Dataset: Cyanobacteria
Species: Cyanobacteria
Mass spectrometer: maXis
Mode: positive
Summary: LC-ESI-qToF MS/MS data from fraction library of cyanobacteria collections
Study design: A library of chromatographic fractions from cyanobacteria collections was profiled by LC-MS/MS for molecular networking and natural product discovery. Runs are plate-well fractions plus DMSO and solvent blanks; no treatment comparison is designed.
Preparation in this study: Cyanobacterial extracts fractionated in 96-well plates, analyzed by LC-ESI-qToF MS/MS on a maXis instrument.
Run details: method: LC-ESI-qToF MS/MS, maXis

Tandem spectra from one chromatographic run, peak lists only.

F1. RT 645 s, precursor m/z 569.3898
167.114:10 226.948:100 227.952:21 271.088:11 294.938:25 306.925:10 322.281:10 362.920:61 363.924:12 412.370:11 430.911:48 440.008:12 457.249:15 465.531:12 480.304:14 498.899:11 566.579:22 567.479:18

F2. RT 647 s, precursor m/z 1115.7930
133.977:10 158.964:9 199.107:9 226.949:36 362.917:14 379.931:9 437.184:10 515.395:9 548.395:10 569.379:100 570.382:25 572.378:9 695.092:9 809.619:9 977.029:10 1081.901:11 1098.753:9 1115.804:13

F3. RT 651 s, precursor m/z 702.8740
158.962:33 213.008:8 223.136:9 226.949:96 290.901:9 294.936:8 362.925:33 392.338:9 430.912:100 431.922:18 432.919:16 498.903:19 500.903:9 566.825:10 566.882:16 567.886:9 569.377:18 570.617:9

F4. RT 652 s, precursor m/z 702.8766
158.964:63 226.950:100 291.247:11 294.936:10 296.954:13 362.921:48 363.923:10 384.317:11 393.269:10 430.913:79 431.909:26 498.902:14 566.881:30 569.389:26 634.878:19 673.416:10 699.577:17 700.679:13

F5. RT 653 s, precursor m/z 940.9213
158.963:9 175.987:9 226.883:9 226.947:18 277.136:9 332.193:12 362.931:10 380.895:8 400.808:13 439.502:8 498.896:11 521.576:15 522.597:100 523.598:32 524.600:18 566.887:14 642.126:8 906.826:8

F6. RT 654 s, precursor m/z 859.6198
158.980:7 184.018:3 226.975:11 249.107:5 306.973:4 311.281:4 316.206:4 353.868:4 439.331:4 441.345:100 442.350:19 443.355:10 515.941:4 641.042:4 669.230:4 801.046:4 809.060:4 856.852:4

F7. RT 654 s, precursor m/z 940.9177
206.911:8 226.975:27 227.992:8 237.138:11 265.099:8 329.203:9 408.814:8 430.954:8 437.239:10 488.875:8 522.654:100 523.658:39 524.655:20 582.640:8 600.558:7 702.944:10 825.860:8 859.464:10

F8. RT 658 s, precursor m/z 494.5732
158.981:26 179.099:16 226.975:100 242.305:18 254.153:14 254.309:13 270.338:19 288.944:13 294.979:14 362.967:41 388.904:13 417.326:14 430.960:45 432.015:15 453.860:17 489.857:19 492.351:13 492.429:13

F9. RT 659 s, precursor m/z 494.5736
144.150:15 156.088:15 158.979:70 172.130:16 226.974:100 241.071:17 241.164:17 294.980:20 345.863:18 357.197:16 362.964:32 429.411:17 430.965:24 436.427:15 455.162:16 455.357:31 487.876:16 491.241:14

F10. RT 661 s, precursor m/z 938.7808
158.960:14 226.948:55 294.936:13 305.169:8 311.292:10 362.924:13 363.910:9 388.852:9 430.916:13 444.301:8 488.811:9 522.594:100 523.597:63 524.602:11 614.022:9 702.858:15 804.849:9 868.194:12

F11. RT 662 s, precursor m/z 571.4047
137.061:23 216.926:13 226.952:16 263.158:13 286.895:12 296.879:13 315.154:57 316.161:35 336.940:13 356.176:12 406.776:13 442.308:12 503.304:14 530.516:12 540.345:13 569.384:100 569.476:20 569.881:14

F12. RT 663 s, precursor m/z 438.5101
184.886:21 202.988:29 214.253:40 242.279:32 243.942:18 270.319:21 279.187:19 315.169:34 320.858:18 371.161:100 392.093:31 406.214:19 407.217:25 413.195:22 422.435:20 426.153:19 434.898:19 436.277:22

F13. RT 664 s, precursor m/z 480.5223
150.102:5 216.922:5 226.958:5 228.227:10 229.240:7 234.736:5 256.261:15 274.145:7 284.278:7 307.183:6 315.142:5 342.865:5 439.308:6 441.298:50 442.298:24 450.242:6 478.312:5 480.515:100

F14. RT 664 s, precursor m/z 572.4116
56.938:54 177.011:29 226.950:49 228.954:33 315.157:86 316.157:43 317.220:29 344.084:32 379.246:27 436.238:41 440.405:34 441.295:27 487.001:27 552.446:27 569.384:87 570.384:79 570.845:29 572.406:100

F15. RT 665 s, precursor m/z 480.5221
150.024:9 185.876:9 210.021:11 228.238:11 236.233:9 242.242:11 242.911:10 243.942:9 256.260:10 257.257:13 257.279:14 268.147:11 284.290:15 414.994:9 441.296:100 442.297:43 445.280:10 464.527:11

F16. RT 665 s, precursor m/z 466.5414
158.965:77 203.022:48 226.944:100 242.275:60 310.831:50 331.896:45 352.796:40 357.124:49 399.272:58 400.928:64 401.255:42 447.775:61 464.514:47

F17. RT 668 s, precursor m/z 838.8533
106.949:12 158.961:15 173.079:10 226.950:100 227.951:12 294.939:29 430.913:33 435.319:11 497.311:9 498.900:19 520.809:10 563.442:9 566.889:31 634.876:19 702.870:30 754.781:9 771.888:13 786.908:11

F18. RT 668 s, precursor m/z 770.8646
158.963:22 226.949:100 227.954:11 353.267:12 355.223:12 356.281:11 404.278:10 407.189:11 430.915:39 481.342:13 498.901:27 499.901:16 501.906:11 522.596:18 566.887:50 634.868:16 702.296:10 702.861:13

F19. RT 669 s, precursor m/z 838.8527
128.034:11 152.900:10 158.964:18 226.950:100 227.953:24 255.978:10 265.961:10 294.936:18 381.283:11 430.913:29 522.578:10 543.760:12 566.893:30 634.871:17 636.895:11 702.866:16 727.403:11 787.339:10

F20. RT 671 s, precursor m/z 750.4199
178.084:9 216.928:14 226.951:21 242.864:10 333.808:12 353.846:14 362.920:15 378.899:10 420.782:13 430.899:10 695.338:11 709.377:100 710.378:63 711.371:49 712.380:29 713.394:12 747.267:11 747.844:17

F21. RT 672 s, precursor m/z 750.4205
226.947:21 226.978:9 304.200:10 389.216:11 441.298:9 446.887:11 447.166:9 522.611:11 693.343:16 695.351:11 709.375:100 710.378:65 711.373:48 712.389:34 746.560:10 746.849:17 747.854:14 748.843:12

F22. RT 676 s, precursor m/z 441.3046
158.964:3 200.864:3 226.953:3 229.035:3 240.909:3 260.023:3 270.971:3 277.172:3 324.802:3 373.154:3 419.964:3 438.266:3 438.504:60 438.770:3 439.237:3 439.293:3 439.506:50 441.299:100

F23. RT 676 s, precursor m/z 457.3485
105.951:28 120.963:38 173.048:32 184.888:36 203.888:30 211.125:32 230.263:30 233.088:74 252.874:32 259.266:30 294.788:29 320.259:39 320.857:27 345.221:100 386.242:30 414.269:28 455.193:32 455.327:41

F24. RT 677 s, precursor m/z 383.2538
119.946:8 130.966:11 135.021:8 201.101:10 206.952:8 209.085:11 229.014:8 258.126:8 259.147:21 262.871:9 314.197:8 315.212:13 317.206:23 332.996:8 342.220:100 343.224:39 344.221:76 344.265:9

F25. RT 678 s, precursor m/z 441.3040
158.961:7 215.064:7 316.171:8 371.170:7 372.177:6 378.207:8 404.354:8 412.192:6 426.403:6 438.251:8 438.501:100 439.504:85

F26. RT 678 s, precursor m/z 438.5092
98.981:46 125.130:55 178.983:62 184.886:68 187.985:45 214.246:60 242.266:59 242.288:58 242.939:60 243.305:56 263.093:56 268.306:50 278.279:55 301.208:55 371.158:100 406.241:54 436.225:68 436.528:59

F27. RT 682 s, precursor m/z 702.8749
129.052:9 156.990:11 158.964:25 226.950:99 282.925:9 309.210:11 362.923:47 364.934:9 419.316:8 430.912:100 430.988:9 431.922:9 498.902:27 566.891:44 568.946:8 699.509:8 699.581:21 700.669:8

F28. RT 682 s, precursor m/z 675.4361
135.002:59 151.111:68 193.087:63 200.953:95 226.945:100 263.126:64 336.920:67 390.850:67 447.889:56 472.896:55 475.397:59 551.338:68 559.138:59 583.884:61 608.489:56 612.571:57 651.522:64 672.464:86

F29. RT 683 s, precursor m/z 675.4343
146.115:35 200.943:39 215.146:37 226.950:100 227.955:41 239.114:33 378.897:33 404.913:33 438.290:39 441.295:35 447.303:35 472.939:32 515.767:41 538.925:33 541.330:41 654.481:46 672.760:33 673.527:53

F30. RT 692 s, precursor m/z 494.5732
158.960:24 170.870:12 226.949:100 242.280:25 242.923:11 272.801:11 314.831:11 318.784:11 362.925:17 386.939:12 395.216:12 430.910:40 464.513:11 465.779:20 469.054:14 487.316:11 492.391:14 492.543:15

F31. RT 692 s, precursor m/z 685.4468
158.964:100 226.949:46 243.939:31 297.273:35 299.084:44 302.855:32 362.932:35 384.816:34 502.807:32 587.586:32 616.772:40 627.052:36 651.971:42 673.574:32 683.429:58 683.480:34 683.536:36 683.588:48

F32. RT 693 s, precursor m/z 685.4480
226.949:100 243.951:49 257.150:55 269.141:55 289.160:51 292.112:50 311.930:53 325.090:57 348.278:54 376.238:51 379.914:86 446.888:52 454.154:49 479.316:50 549.369:49 569.379:49 683.427:52 683.526:83

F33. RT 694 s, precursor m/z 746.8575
158.966:11 226.951:13 242.922:10 268.955:9 294.939:10 341.021:10 362.925:9 388.847:10 546.364:10 562.938:10 568.871:10 677.477:9 693.332:15 700.633:10 709.380:100 710.382:26 711.391:11 744.831:10

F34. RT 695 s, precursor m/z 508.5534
102.092:30 172.106:24 200.948:23 226.950:100 240.253:23 254.286:25 281.916:24 284.296:42 307.161:22 340.355:25 361.328:22 439.088:22 439.144:29 441.300:36 490.449:26 505.344:27 505.408:24 506.523:41

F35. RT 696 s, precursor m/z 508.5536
233.229:24 256.260:100 257.267:41 265.971:28 269.302:24 284.292:53 285.290:25 286.333:30 299.302:24 308.164:25 352.356:23 430.908:28 439.291:24 441.301:40 443.301:28 505.353:26 505.408:27 506.527:36

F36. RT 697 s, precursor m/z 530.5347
90.973:8 135.053:8 158.961:13 226.948:100 226.996:11 294.942:19 311.003:10 362.925:15 392.928:8 430.960:9 456.874:8 463.304:8 484.517:11 488.498:8 498.898:8 524.836:8 527.850:9 528.545:15

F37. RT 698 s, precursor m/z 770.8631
158.961:30 192.100:8 226.950:100 227.963:9 229.966:10 263.127:8 301.201:9 333.205:10 362.927:33 366.984:9 418.006:9 430.910:44 498.898:45 566.883:41 634.870:15 702.861:14 706.623:8 767.464:11

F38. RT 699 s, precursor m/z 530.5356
90.973:9 158.960:17 194.119:12 226.948:100 232.128:11 240.234:9 259.921:9 362.920:23 363.256:10 393.302:11 398.939:12 420.797:12 425.267:10 463.173:12 496.327:11 502.880:10 527.583:10 528.538:12

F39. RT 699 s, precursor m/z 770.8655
158.961:33 226.949:100 252.881:9 272.163:9 294.954:8 351.237:10 355.277:7 362.922:27 381.164:8 430.909:30 437.191:7 498.895:48 561.338:8 566.882:29 633.620:8 634.872:12 702.866:13 761.600:8

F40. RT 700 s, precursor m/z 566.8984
158.961:24 226.948:65 243.953:11 268.299:8 282.313:13 294.931:30 360.911:9 362.924:100 364.939:8 430.911:35 435.105:9 441.209:9 498.282:9 498.901:9 504.534:10 510.547:14 519.050:8 533.847:10

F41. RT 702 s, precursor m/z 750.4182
50.977:14 158.964:9 226.950:15 270.976:9 321.866:12 355.282:11 420.889:10 423.277:10 498.905:9 693.361:9 709.379:100 710.381:42 711.377:39 712.380:14 731.558:11 746.826:14 747.845:14 748.849:10

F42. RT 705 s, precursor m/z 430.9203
123.114:4 137.115:4 158.964:13 159.965:6 176.968:5 184.889:6 226.949:100 227.951:10 228.950:4 294.935:5 318.859:5 345.199:7 362.921:5 364.974:4 428.302:6 429.328:4 429.389:4

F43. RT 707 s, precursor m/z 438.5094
135.075:4 186.221:6 214.249:4 226.944:5 243.937:5 300.992:4 315.156:4 368.398:5 369.136:5 371.215:4 373.966:4 375.207:4 384.388:4 399.236:4 423.271:4 436.276:4 436.355:4 438.503:100

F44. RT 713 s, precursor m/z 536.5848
200.947:36 241.272:42 257.268:42 284.293:100 284.327:41 298.344:43 326.966:34 330.847:39 347.936:37 400.372:39 492.597:38 503.815:39 516.492:34 520.588:51 533.320:85 533.523:49 534.557:64 534.604:39

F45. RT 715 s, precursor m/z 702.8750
118.089:10 158.963:43 226.948:100 227.951:11 233.106:8 335.177:8 362.922:21 366.915:8 372.741:9 430.910:92 431.912:16 432.908:9 498.904:38 566.881:27 567.880:10 588.444:9 700.527:11 701.375:9

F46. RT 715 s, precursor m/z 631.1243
107.068:8 122.107:10 158.963:40 207.160:11 226.949:100 262.176:12 313.268:8 327.871:10 362.923:68 405.414:8 430.909:50 431.923:9 498.892:12 530.523:10 531.526:8 599.875:11 628.514:10 628.873:8

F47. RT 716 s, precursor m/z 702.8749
158.961:52 226.948:100 227.951:13 294.933:17 325.285:9 362.923:23 363.924:12 371.110:9 430.911:95 432.915:12 498.899:30 566.889:40 567.891:14 634.887:19 699.020:10 699.997:10 700.537:11 700.579:9

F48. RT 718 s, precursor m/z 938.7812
158.958:25 226.948:100 294.936:10 301.173:10 314.174:10 362.921:16 430.909:25 498.901:19 522.591:18 566.883:12 634.882:20 662.221:10 692.817:11 702.856:17 706.631:14 770.849:20 902.160:11 935.558:11

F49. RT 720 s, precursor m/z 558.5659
158.964:37 226.950:63 282.322:35 298.906:35 312.291:33 328.846:37 330.841:40 352.900:100 516.505:55 526.321:38 526.837:43 555.362:36 555.850:42 556.336:35 556.470:35 556.542:47 556.688:36 556.848:35

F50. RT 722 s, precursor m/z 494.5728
143.087:10 158.962:8 226.950:100 242.281:14 243.293:8 247.891:8 270.278:15 270.311:14 294.940:13 362.929:9 375.812:10 468.047:8 478.483:8 491.801:7 492.353:8 492.403:8 492.546:11 492.662:7

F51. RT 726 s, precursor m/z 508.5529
135.010:28 146.120:25 256.263:51 257.270:29 264.269:100 284.295:40 299.315:26 306.935:25 371.146:25 371.176:24 439.152:30 441.296:45 449.815:27 467.496:28 492.479:63 493.482:30 506.430:42 506.533:34

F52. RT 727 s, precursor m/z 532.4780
158.961:28 202.976:8 226.951:59 226.991:8 227.954:8 230.924:14 266.279:8 271.121:7 284.295:7 284.321:8 324.327:8 362.922:13 379.912:8 430.912:13 496.352:8 500.004:8 529.477:8 530.524:100

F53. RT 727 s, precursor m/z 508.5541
218.010:26 226.266:24 226.973:30 227.951:30 255.303:25 256.265:98 257.263:26 264.263:86 282.279:32 284.290:41 285.296:23 298.310:36 462.473:26 474.484:31 492.471:100 493.476:37 505.350:24 506.568:25

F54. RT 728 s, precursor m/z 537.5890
96.080:29 158.154:26 172.167:24 205.040:31 254.283:27 256.262:33 256.287:28 268.294:22 273.120:30 273.147:30 282.311:29 284.295:100 284.335:24 285.292:30 371.164:27 518.576:27 534.480:26 534.552:39

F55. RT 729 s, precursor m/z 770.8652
158.963:24 169.191:6 191.924:6 226.950:100 227.955:9 263.124:7 362.924:32 363.944:6 430.909:44 498.895:45 553.880:6 566.884:36 634.876:29 636.913:7 702.863:16 706.628:45 707.632:10 738.955:6

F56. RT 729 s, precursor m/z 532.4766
184.886:9 226.950:46 284.296:11 286.796:8 336.957:10 400.954:8 401.384:8 429.115:9 464.418:9 498.902:8 508.750:8 529.380:9 529.554:8 530.360:9 530.396:10 530.522:72 530.601:9 532.469:100

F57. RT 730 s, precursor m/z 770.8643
158.960:35 226.950:100 263.128:7 294.937:9 362.925:36 430.909:59 431.912:10 498.899:48 499.904:24 566.889:30 567.875:14 568.906:9 634.884:25 702.858:15 706.629:42 707.626:13 728.619:8 770.862:9

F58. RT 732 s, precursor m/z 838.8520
158.963:19 161.014:6 226.949:100 256.903:6 298.917:5 362.924:11 374.879:5 403.004:6 430.912:19 498.907:10 499.894:5 566.891:16 567.892:13 634.881:9 702.861:35 703.852:8 706.637:18 770.835:6

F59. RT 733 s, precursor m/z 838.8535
158.963:19 160.095:6 175.120:6 226.952:100 292.969:7 294.943:12 362.926:23 430.916:37 441.333:6 498.897:7 566.890:39 634.873:14 702.867:25 703.861:8 706.629:18 707.633:7 770.866:13 836.552:6

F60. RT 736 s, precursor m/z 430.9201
158.961:29 211.136:6 226.014:5 226.089:5 226.950:100 227.006:6 227.952:5 229.867:5 294.937:11 303.195:7 311.296:8 361.197:7 362.926:9 363.930:6 428.222:7 428.737:6 429.257:6 429.314:6

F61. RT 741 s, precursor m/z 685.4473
136.114:53 158.964:48 174.943:43 175.030:41 226.948:100 252.265:44 279.140:43 359.025:43 429.075:45 521.586:42 522.605:42 541.339:42 618.297:44 681.438:46 682.254:40 683.201:40 683.425:46 683.555:51

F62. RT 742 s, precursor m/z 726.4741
685.434:100 686.438:41 687.439:11 688.437:4

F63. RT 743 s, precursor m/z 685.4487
685.436:100 685.550:1

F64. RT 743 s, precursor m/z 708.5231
226.945:12 439.200:25 440.202:9 495.265:100 496.266:27 497.268:15 498.901:16 551.327:60 552.330:23 553.320:14 608.396:11 663.451:78 664.457:29 665.457:12 705.112:14 706.147:9 706.630:10 708.514:79

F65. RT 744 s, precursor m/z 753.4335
158.959:8 226.950:18 397.336:8 408.905:10 430.915:12 634.852:9 685.433:100 686.433:42 687.453:12 695.333:8 709.385:23 710.384:20 711.384:8 712.372:8 726.467:10 751.511:8 751.621:11 753.426:15

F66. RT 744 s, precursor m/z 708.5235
226.948:14 362.931:5 363.174:8 383.142:6 430.911:7 439.196:35 495.261:82 496.264:35 551.328:41 552.340:12 554.331:7 607.388:24 608.395:12 663.451:100 664.457:36 665.458:16 706.474:7 706.629:8

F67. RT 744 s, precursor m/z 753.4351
133.069:5 181.114:5 195.100:5 226.948:8 430.909:8 566.890:6 685.363:5 685.432:100 686.437:44 687.435:7 709.376:12 710.378:7 711.381:19 712.388:5 726.464:5 734.947:5 735.368:5 751.561:6

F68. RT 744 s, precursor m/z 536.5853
130.121:45 200.949:56 217.185:45 226.011:65 252.872:51 265.964:53 267.046:46 284.292:100 340.360:51 470.961:57 503.099:52 520.118:46 520.581:48 533.333:60 533.365:49 533.825:52 534.467:85 534.561:61

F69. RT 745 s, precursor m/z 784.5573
100.115:9 107.071:11 118.120:40 122.095:100 123.090:29 124.085:29 134.106:9 226.950:18 242.923:9 249.145:10 421.877:9 427.003:10 430.918:13 496.267:17 685.431:48 685.505:9 686.442:20 781.648:9

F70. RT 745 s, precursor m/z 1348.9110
226.951:7 294.930:3 395.873:3 498.896:3 634.889:4 665.601:3 685.356:3 685.433:100 686.436:58 687.432:16 688.441:9 721.706:4 726.462:9 728.475:3 731.788:4 969.782:3 1270.294:4 1348.892:10

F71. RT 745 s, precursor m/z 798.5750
90.971:9 121.086:9 136.109:100 137.105:52 138.109:12 158.961:16 226.949:24 264.123:9 362.922:13 366.790:9 381.232:9 430.901:11 430.928:18 498.898:18 566.894:12 634.879:10 685.423:14 686.430:13

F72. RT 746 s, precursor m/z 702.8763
158.960:38 226.948:75 263.189:7 294.934:13 362.924:40 363.924:8 430.910:100 431.918:11 432.914:16 495.259:17 498.902:20 566.886:23 634.875:8 663.439:15 685.429:10 685.476:7 699.561:12 700.571:12

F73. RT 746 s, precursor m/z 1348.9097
362.922:3 634.871:3 685.432:100 686.433:50 687.440:11 688.445:4 726.457:6 1042.788:3

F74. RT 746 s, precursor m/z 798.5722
108.028:9 136.110:100 137.110:23 139.122:9 158.963:15 216.920:11 226.951:40 230.978:9 252.875:12 362.925:18 467.541:9 498.898:14 634.880:9 663.461:9 665.964:9 669.358:9 685.427:25 686.438:27
